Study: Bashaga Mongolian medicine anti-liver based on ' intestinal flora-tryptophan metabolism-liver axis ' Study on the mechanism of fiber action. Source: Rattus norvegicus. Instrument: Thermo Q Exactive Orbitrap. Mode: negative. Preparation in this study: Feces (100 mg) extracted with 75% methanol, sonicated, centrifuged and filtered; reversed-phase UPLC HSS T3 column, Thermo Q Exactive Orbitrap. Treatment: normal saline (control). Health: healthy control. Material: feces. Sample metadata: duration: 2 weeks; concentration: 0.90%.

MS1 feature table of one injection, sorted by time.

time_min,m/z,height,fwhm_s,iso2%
9.15,251.8460,3.6e4,15,-
9.15,471.3114,3.1e4,13,-
9.15,826.5593,2.6e4,17,-
9.18,215.8680,3.0e5,15,-
9.18,125.8720,2.7e5,22,-
9.18,325.2750,2.6e5,11,-
9.18,457.3328,1.2e5,13,-
9.18,489.3226,1.1e5,9,-
9.18,234.8555,1.0e5,19,-
9.18,535.4005,9.7e4,82,-
9.18,259.8776,7.9e4,15,-
9.18,252.9161,7.2e4,17,-
9.18,627.4842,6.1e4,17,-
9.18,324.8462,5.4e4,41,-
9.18,509.3296,4.8e4,20,-
9.18,142.8749,4.0e4,15,-
9.18,129.8661,4.0e4,32,-
9.18,235.8198,3.8e4,9,-
9.18,241.7933,3.6e4,13,-
9.18,362.7840,3.4e4,30,-
9.18,381.9599,3.4e4,9,-
9.18,269.9066,3.2e4,20,-
9.18,353.9446,3.1e4,24,-
9.18,197.9017,3.1e4,37,-
9.18,174.9255,3.0e4,24,-
9.18,261.8512,2.8e4,9,-
9.22,295.2278,4.5e5,11,-
9.22,375.2906,3.3e5,9,-
9.22,397.1689,2.9e5,13,-
9.22,460.0822,2.8e5,6,-
9.22,458.0854,2.8e5,13,-
9.22,426.1717,2.8e5,6,-
9.22,297.2436,2.4e5,9,-
9.22,443.1741,2.0e5,11,-
9.22,469.3322,1.8e5,9,-
9.22,559.4005,6.9e4,9,-
9.22,246.8639,6.8e4,41,-
9.22,481.2578,6.6e4,17,-
9.22,474.3669,6.6e4,19,-
9.22,165.8431,3.1e4,30,-
9.22,304.9370,2.6e4,26,-
9.22,171.9096,2.4e4,22,-
9.25,467.3148,1.4e5,13,-
9.25,437.3274,8.6e4,17,-
9.25,513.3202,7.5e4,9,-
9.25,443.3493,6.9e4,6,-
9.25,533.3847,5.8e4,89,-
9.25,491.3378,5.4e4,13,-
9.25,559.3254,3.9e4,9,-
9.25,604.4297,3.6e4,35,-
9.25,187.8498,2.9e4,26,-
9.25,509.3853,2.4e4,11,-
9.29,507.2338,1.0e5,17,-
9.29,573.4160,1.0e5,9,-
9.29,539.1718,6.8e4,22,-
9.29,178.8421,6.4e4,37,-
9.29,356.0472,6.0e4,22,-
9.29,511.2733,5.6e4,15,-
9.29,524.2241,4.4e4,9,-
9.29,309.8565,3.2e4,15,-
9.29,165.9157,1.6e4,15,-
9.33,609.2528,2.0e5,11,-
9.33,150.8885,1.9e5,9,-
9.33,339.2152,1.7e5,9,-
9.33,592.2620,1.4e5,9,-
9.33,586.2266,8.5e4,9,-
9.33,321.2435,7.2e4,11,-
9.33,290.8538,7.2e4,130,-
9.33,636.2713,6.1e4,9,-
9.33,540.8210,4.5e4,37,-
9.33,120.8957,4.3e4,13,-
9.33,349.2748,3.6e4,22,-
9.33,243.8942,3.3e4,20,-
9.33,628.2385,3.0e4,9,-
9.33,406.8467,2.9e4,26,-
9.33,123.0076,2.7e4,20,-
9.36,567.3328,2.2e5,7,-
9.36,466.3311,1.6e5,9,-
9.36,383.3169,9.3e4,22,-
9.36,495.3113,8.6e4,39,-
9.36,463.3436,8.4e4,7,-
9.36,472.8337,8.4e4,67,-
9.36,275.9060,7.3e4,82,-
9.36,404.8463,4.1e4,30,-
9.40,538.3234,4.5e5,9,-
9.40,440.1190,2.4e5,9,-
9.40,475.3273,1.8e5,7,-
9.40,719.5108,1.7e5,9,-
9.40,473.3638,1.6e5,24,-
9.40,511.3048,1.6e5,9,-
9.40,605.4425,1.5e5,43,-
9.40,429.3010,8.7e4,9,-
9.40,478.0926,8.4e4,9,-
9.40,494.1062,5.6e4,56,-
9.40,244.0044,4.2e4,46,-
9.40,375.8316,3.9e4,37,-
9.40,762.5329,3.7e4,76,-
9.40,348.8126,3.5e4,26,-
9.40,715.4746,2.9e4,33,-
9.40,247.9417,2.4e4,15,-
9.40,120.8976,2.4e4,20,-
9.44,427.2852,2.9e5,7,-
9.44,594.3779,2.2e5,11,-
9.44,459.3120,2.0e5,9,-
9.44,564.3389,1.6e5,9,-
9.44,541.3201,5.8e4,22,-
9.44,294.8307,3.5e4,46,-
9.44,179.8410,2.6e4,13,-
9.44,157.9303,2.6e4,37,-
9.47,163.8460,9.5e4,17,-
9.47,474.8341,4.8e4,50,-
9.47,428.8710,4.8e4,76,-
9.47,229.8739,4.4e4,35,-
9.47,481.3535,3.9e4,32,-
9.47,251.8458,3.6e4,11,-
9.47,560.2127,3.1e4,9,-
9.47,265.8510,3.0e4,9,-
9.47,218.8245,2.9e4,32,-
9.47,417.3013,2.7e4,17,-
9.47,165.8431,2.6e4,9,-
9.47,125.8979,2.5e4,11,-
9.51,413.3063,2.9e5,9,-
9.51,217.8651,2.0e5,17,-
9.51,127.8691,1.8e5,19,-
9.51,157.8619,1.1e5,19,-
9.51,119.9064,9.3e4,58,-
9.51,159.8591,5.6e4,37,-
9.51,227.8941,5.3e4,19,-
9.51,249.8486,4.5e4,11,-
9.51,391.9184,4.4e4,26,-
9.51,206.8240,4.2e4,17,-
9.51,219.8623,4.2e4,13,-
9.51,297.8272,3.9e4,43,-
9.51,519.0730,3.6e4,11,-
9.51,223.8397,2.3e4,24,-
9.54,205.8391,3.4e5,19,-
9.54,207.8362,3.2e5,39,-
9.54,173.9253,2.7e5,54,-
9.54,356.2807,2.3e5,11,-
9.54,153.8676,2.2e5,22,-
9.54,163.8964,1.8e5,19,-
9.54,234.8196,1.7e5,65,-
9.54,209.8333,1.2e5,17,-
9.54,161.8489,9.3e4,17,-
9.54,514.1714,8.4e4,9,-
9.54,447.3484,7.4e4,9,-
9.54,441.2672,6.1e4,11,-
9.54,165.8935,6.0e4,39,-
9.54,435.3118,5.9e4,15,-
9.54,389.9219,5.6e4,17,-
9.54,236.8168,5.6e4,22,-
9.54,417.9163,5.6e4,39,-
9.54,235.8198,4.4e4,17,-
9.54,419.9133,4.3e4,13,-
9.54,502.1373,4.3e4,22,-
9.54,537.2450,3.4e4,15,-
9.54,115.9153,3.4e4,22,-
9.54,605.4789,2.3e4,22,-
9.54,326.8465,2.3e4,37,-
9.54,207.1021,2.2e4,30,-
9.58,433.3323,2.2e5,11,-
9.58,129.9352,1.7e5,56,-
9.58,411.8810,9.3e4,91,-
9.58,355.8494,4.6e4,50,-
9.58,494.7896,4.6e4,54,-
9.58,115.9236,4.3e4,24,-
9.62,114.9329,4.3e5,106,-
9.62,455.3168,4.1e5,6,-
9.62,505.2266,3.8e5,6,-
9.62,473.2889,3.0e5,6,-
9.62,427.2831,2.7e5,6,-
9.62,468.2967,2.1e5,6,-
9.62,719.5098,2.0e5,9,-
9.62,471.3479,1.2e5,11,-
9.62,498.3446,1.1e5,15,-
9.62,397.1687,9.8e4,6,-
9.62,148.9178,8.5e4,141,-
9.62,347.2592,7.0e4,6,-
9.62,227.9346,4.6e4,22,-
9.62,471.3252,3.6e4,24,-
9.62,489.8241,3.6e4,39,-
9.62,676.4906,2.3e4,13,-
9.65,471.3111,4.1e5,9,-
9.65,488.1639,3.0e5,9,-
9.65,505.1538,1.9e5,6,-
9.65,436.1922,1.8e5,13,-
9.65,518.1049,1.6e5,9,-
9.65,498.1925,1.6e5,6,-
9.65,452.2783,1.5e5,26,-
9.65,553.1198,1.1e5,6,-
9.65,420.1164,1.1e5,11,-
9.65,452.1875,7.5e4,11,-
9.65,477.3590,5.2e4,26,-
9.65,539.3000,4.9e4,32,-
9.65,527.3046,4.7e4,15,-
9.65,451.2470,3.4e4,11,-
9.65,171.0655,1.6e4,9,-
9.69,564.3389,4.9e5,9,-
9.69,430.1452,2.7e5,9,-
9.69,537.3203,2.4e5,9,-
9.69,501.3436,1.7e5,9,-
9.69,543.3357,4.2e4,11,-
9.69,382.2966,4.0e4,11,-
9.69,165.9080,3.2e4,45,-
9.69,409.3326,2.7e4,13,-
9.72,384.8614,3.0e4,26,-
9.72,627.4245,2.6e4,30,-
9.76,555.2775,1.4e5,6,-
9.76,258.9158,1.3e5,143,-
9.76,326.9034,1.2e5,110,-
9.76,612.3148,7.5e4,19,-
9.76,457.3329,6.7e4,13,-
9.76,703.5151,5.1e4,17,-
9.76,467.2780,3.3e4,11,-
9.80,462.1205,5.1e5,6,-
9.80,528.4019,3.7e5,9,-
9.80,438.0589,3.3e5,6,-
9.80,518.3730,3.3e5,6,-
9.80,440.0557,2.9e5,6,-
9.80,150.8885,1.9e5,19,-
9.80,192.9282,1.6e5,138,-
9.80,393.1376,1.4e5,6,-
9.80,461.3278,1.0e5,11,-
9.80,194.9236,8.4e4,80,-
9.80,512.3051,7.8e4,13,-
9.80,442.0526,7.7e4,6,-
9.80,447.3489,6.0e4,6,-
9.80,174.8631,5.3e4,54,-
9.80,330.8993,4.1e4,15,-
9.80,180.8394,4.0e4,50,-
9.80,265.0566,3.2e4,15,-
9.80,331.0252,1.8e4,13,-
9.83,607.4581,4.2e5,13,-
9.83,339.2154,2.8e5,9,-
9.83,535.3488,1.7e5,13,-
9.83,356.2057,1.1e5,13,-
9.83,371.1527,9.2e4,9,-
9.83,444.3120,8.1e4,19,-
9.83,639.4840,6.0e4,17,-
9.83,629.4395,5.9e4,11,-
9.83,459.3481,5.7e4,17,-
9.83,138.0185,3.6e4,13,-
9.83,495.2791,3.6e4,30,-
9.83,251.0925,3.1e4,30,-
9.83,215.9934,3.1e4,86,-
9.83,176.0344,2.9e4,17,-
9.87,465.3123,3.9e5,9,-
9.87,609.4731,2.5e5,9,-
9.87,518.1050,2.0e5,17,-
9.87,353.2311,1.2e5,11,-
9.87,714.4712,8.0e4,32,-
9.87,507.2732,7.8e4,11,-
9.87,116.9238,6.8e4,32,-
9.87,293.2124,6.7e4,9,-
9.87,340.2859,6.7e4,9,-
9.87,193.8149,5.7e4,15,-
9.87,115.9235,5.1e4,15,-
9.87,695.1061,4.7e4,9,-
9.87,177.0914,3.8e4,19,-
9.87,764.9007,3.8e4,9,-
9.87,100.9246,3.0e4,43,-
9.90,473.2912,1.3e5,6,-
9.90,338.2702,8.2e4,19,-
9.90,541.3167,6.2e4,13,-
9.90,615.3150,3.7e4,13,-
9.90,662.4761,2.9e4,45,-
9.94,326.2702,1.2e5,7,-
9.94,410.1089,3.9e4,11,-
9.94,489.3586,2.9e4,17,-
9.94,415.8765,2.6e4,17,-
9.94,509.3844,2.6e4,17,-
9.98,346.1009,4.9e5,9,-
9.98,412.1049,2.3e5,9,-
9.98,473.3638,1.6e5,11,-
9.98,348.0980,1.5e5,9,-
9.98,388.0435,1.1e5,13,-
9.98,339.1270,8.3e4,13,-
9.98,461.3643,7.3e4,11,-
9.98,358.8413,6.1e4,35,-
9.98,368.1298,4.9e4,11,-
9.98,354.1351,3.6e4,9,-
9.98,148.9380,3.2e4,13,-
9.98,415.3217,2.9e4,13,-
10.01,509.2886,2.3e5,9,-
10.01,106.0398,2.1e5,11,-
10.01,365.2369,1.6e5,17,-
10.01,479.2837,1.5e5,49,-
10.01,255.8221,8.7e4,19,-
10.01,323.2592,7.9e4,9,-
10.01,565.3595,7.4e4,9,-
10.01,561.2812,7.1e4,26,-
10.01,462.8787,4.0e4,24,-
10.01,524.3090,3.7e4,19,-
10.01,345.8940,3.5e4,28,-
10.01,286.8408,3.3e4,32,-
10.01,176.8362,3.1e4,15,-
10.01,191.8457,2.8e4,24,-
10.05,118.9257,2.8e5,100,-
10.05,327.2907,1.1e5,9,-
10.05,221.8421,6.1e4,15,-
10.05,163.8460,5.0e4,13,-
10.05,211.9140,5.0e4,17,-
10.05,208.8244,4.2e4,17,-
10.05,495.2994,3.9e4,13,-
10.05,165.9283,3.2e4,9,-
10.05,185.9254,3.0e4,24,-
10.05,157.0108,2.9e4,30,-
10.05,115.9526,2.7e4,39,-
10.08,378.3014,1.7e5,6,-
10.08,163.8964,1.6e5,28,-
10.08,431.3165,1.2e5,17,-
10.08,475.3429,7.8e4,13,-
10.08,235.8436,7.3e4,28,-
10.08,343.8935,6.5e4,76,-
10.08,165.8934,6.1e4,17,-
10.08,698.3880,5.7e4,26,-
10.08,426.8288,5.7e4,17,-
10.08,299.2591,4.9e4,17,-
10.08,200.8508,4.7e4,26,-
10.08,294.8307,3.7e4,15,-
10.08,121.9034,3.6e4,11,-
10.08,380.9001,3.5e4,76,-
10.08,233.9754,2.8e4,15,-
10.08,406.8461,2.5e4,28,-
10.08,182.8994,2.4e4,13,-
10.08,227.8941,1.7e4,17,-
10.08,241.7932,1.6e4,15,-
10.12,705.5304,2.8e5,9,-
10.12,394.8907,1.4e5,84,-
10.12,146.9225,9.9e4,11,-
10.12,593.2187,6.7e4,26,-
10.12,384.7656,5.6e4,9,-
10.12,363.9101,5.6e4,82,-
10.12,413.8814,5.5e4,24,-
10.12,367.9059,5.1e4,21,-
10.12,202.8568,4.8e4,15,-
10.12,494.8163,4.2e4,15,-
10.12,354.8286,3.2e4,28,-
10.12,341.8241,3.1e4,24,-
10.12,244.8485,3.1e4,21,-
10.12,214.9531,3.1e4,17,-
10.16,297.2435,4.4e5,11,-
10.16,481.2993,4.0e5,21,-
10.16,499.3100,2.2e5,22,-
10.16,447.3477,8.2e4,9,-
10.16,316.7786,8.1e4,32,-
10.16,507.2728,7.9e4,17,-
10.16,525.2890,4.7e4,17,-
10.16,431.8967,4.0e4,13,-
10.16,174.9255,3.6e4,17,-
10.16,376.8528,3.3e4,24,-
10.16,154.8679,3.3e4,26,-
10.19,323.8134,7.3e4,26,-
10.19,163.9126,7.0e4,93,-
10.19,257.8565,5.4e4,30,-
10.19,244.0042,4.9e4,15,-
10.19,348.8124,4.7e4,22,-
10.19,691.5385,3.9e4,37,-
10.19,297.9227,3.7e4,19,-
10.19,479.8683,3.0e4,45,-
10.19,234.1577,2.6e4,34,-
10.19,426.8017,1.9e4,26,-
10.19,126.8798,1.6e4,13,-
10.23,437.3271,3.5e5,11,-
10.23,433.3321,2.0e5,9,-
10.23,427.2984,1.5e5,9,-
10.23,209.9184,1.2e5,86,-
10.23,215.0015,8.8e4,32,-
10.23,229.9157,6.9e4,86,-
10.23,352.2857,6.5e4,13,-
10.23,378.7537,4.5e4,11,-
10.23,129.0181,3.9e4,45,-
10.23,321.2198,3.5e4,9,-
10.26,382.1453,3.9e5,11,-
10.26,256.8462,3.7e5,39,-
10.26,217.8534,2.2e5,64,-
10.26,372.1165,2.0e5,9,-
10.26,438.1201,1.6e5,8,-
10.26,571.2891,1.5e5,28,-
10.26,461.3637,1.2e5,11,-
10.26,115.9144,7.2e4,28,-
10.26,342.8728,5.7e4,43,-
10.26,338.7610,5.5e4,24,-
10.26,254.8518,4.6e4,21,-
10.26,575.4678,4.5e4,8,-
10.26,102.9555,4.2e4,64,-
10.26,291.8757,3.8e4,17,-
10.26,371.8188,3.2e4,19,-
10.26,171.9096,1.7e4,24,-
10.30,118.9256,4.4e5,15,-
10.30,285.2435,2.3e5,8,-
10.30,174.8863,8.0e4,58,-
10.30,212.9104,7.4e4,43,-
10.33,699.3196,2.1e5,11,-
10.33,184.9151,1.8e5,83,-
10.33,253.1445,1.4e5,99,-
10.33,295.9224,1.1e5,80,-
10.33,134.8975,9.7e4,21,-
10.33,304.9371,8.9e4,73,-
10.33,218.8524,7.6e4,28,-
